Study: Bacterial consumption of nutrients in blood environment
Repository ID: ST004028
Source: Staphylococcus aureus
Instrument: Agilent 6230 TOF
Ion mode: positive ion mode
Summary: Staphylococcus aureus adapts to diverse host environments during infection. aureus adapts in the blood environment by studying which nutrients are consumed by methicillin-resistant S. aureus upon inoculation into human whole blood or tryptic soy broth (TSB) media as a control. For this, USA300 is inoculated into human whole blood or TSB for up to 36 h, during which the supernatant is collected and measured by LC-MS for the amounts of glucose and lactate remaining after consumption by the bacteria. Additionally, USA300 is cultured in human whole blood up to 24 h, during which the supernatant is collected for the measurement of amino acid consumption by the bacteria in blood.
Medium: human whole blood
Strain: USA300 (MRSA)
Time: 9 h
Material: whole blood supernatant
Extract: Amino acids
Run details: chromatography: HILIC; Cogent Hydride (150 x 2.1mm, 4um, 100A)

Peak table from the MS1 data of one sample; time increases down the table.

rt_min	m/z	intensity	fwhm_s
0.13	249.163	6.5e3	7
0.23	497.261	6.5e3	7
0.26	151.103	1.3e4	33
0.26	470.112	6.8e3	46
0.28	392.294	7.8e3	9
0.31	280.162	9.3e3	12
0.33	174.145	8.5e3	9
0.33	527.428	7.2e3	8
0.36	460.315	6.7e3	23
0.38	540.342	7.5e3	7
0.43	350.154	7.6e3	19
0.50	365.176	1.0e4	24
0.51	166.102	8.3e3	28
0.53	293.178	9.0e3	30
0.56	426.224	6.9e3	16
0.58	405.121	7.6e3	14
0.61	260.171	7.8e3	28
0.61	392.293	7.3e3	12
0.65	580.334	1.1e4	40
0.65	466.343	8.8e3	25
0.65	356.300	7.8e3	16
0.65	371.278	7.5e3	15
0.65	474.110	7.2e3	25
0.65	174.088	6.9e3	10
0.65	497.265	6.6e3	22
0.66	272.256	9.7e3	16
0.68	364.335	7.0e3	5
0.71	881.278	9.8e3	17
0.71	232.989	9.7e3	13
0.73	381.206	6.9e3	10
0.75	438.030	2.0e4	12
0.75	454.005	1.1e4	12
0.75	228.033	1.0e4	11
0.75	490.230	9.9e3	10
0.75	244.009	7.0e3	8
0.75	167.100	6.8e3	11
0.75	502.371	6.5e3	19
0.76	223.080	2.6e4	9
0.76	433.075	2.0e4	11
0.76	90.087	7.4e3	13
0.76	206.055	7.0e3	7
0.78	424.365	1.3e4	35
0.78	249.058	7.3e3	9
0.80	295.214	1.0e4	14
0.83	426.200	1.1e4	13
0.83	224.105	6.8e3	18
0.83	255.173	6.8e3	8
0.85	151.113	1.1e4	7
0.85	206.142	8.7e3	11
0.85	512.282	7.3e3	11
0.85	299.060	6.7e3	9
0.86	492.325	1.7e4	5
0.86	535.355	1.5e4	5
0.86	644.555	1.1e4	6
0.86	90.064	8.1e3	8
0.86	361.229	6.5e3	20
0.88	416.317	1.9e4	13
0.88	666.688	1.7e4	12
0.88	881.345	1.3e4	9
0.88	521.345	1.3e4	7
0.88	448.332	1.3e4	12
0.88	607.350	1.1e4	4
0.88	53.003	1.0e4	12
0.88	771.152	7.8e3	47
0.88	408.184	7.5e3	6
0.88	512.276	7.1e3	11
0.88	439.271	7.1e3	10
0.90	504.330	3.6e4	7
0.90	447.335	3.5e4	11
0.90	496.308	2.1e4	14
0.90	540.334	1.1e4	27
0.90	458.370	1.0e4	6
0.90	596.379	1.0e4	9
0.90	608.384	8.4e3	5
0.90	91.075	7.6e3	10
0.90	419.309	7.2e3	9
0.91	179.161	1.6e4	19
0.91	241.112	9.9e3	5
0.93	432.315	1.8e4	13
0.93	136.116	9.4e3	10
0.95	696.346	3.7e4	4
0.95	697.358	2.1e4	7
0.95	766.468	1.6e4	6
0.95	654.341	1.3e4	6
0.95	195.132	1.0e4	8
0.96	610.502	3.4e4	10
0.96	558.463	3.3e4	7
0.96	637.313	3.3e4	7
0.96	571.475	3.3e4	7
0.96	611.489	2.7e4	7
0.96	174.135	1.9e4	8
0.96	218.162	1.8e4	11
0.96	628.506	1.2e4	4
0.96	285.100	8.1e3	15
0.98	547.430	3.4e4	5
0.98	569.466	3.4e4	7
0.98	524.433	3.3e4	8
0.98	567.460	3.3e4	7
0.98	113.132	3.2e4	10
0.98	501.379	2.7e4	7
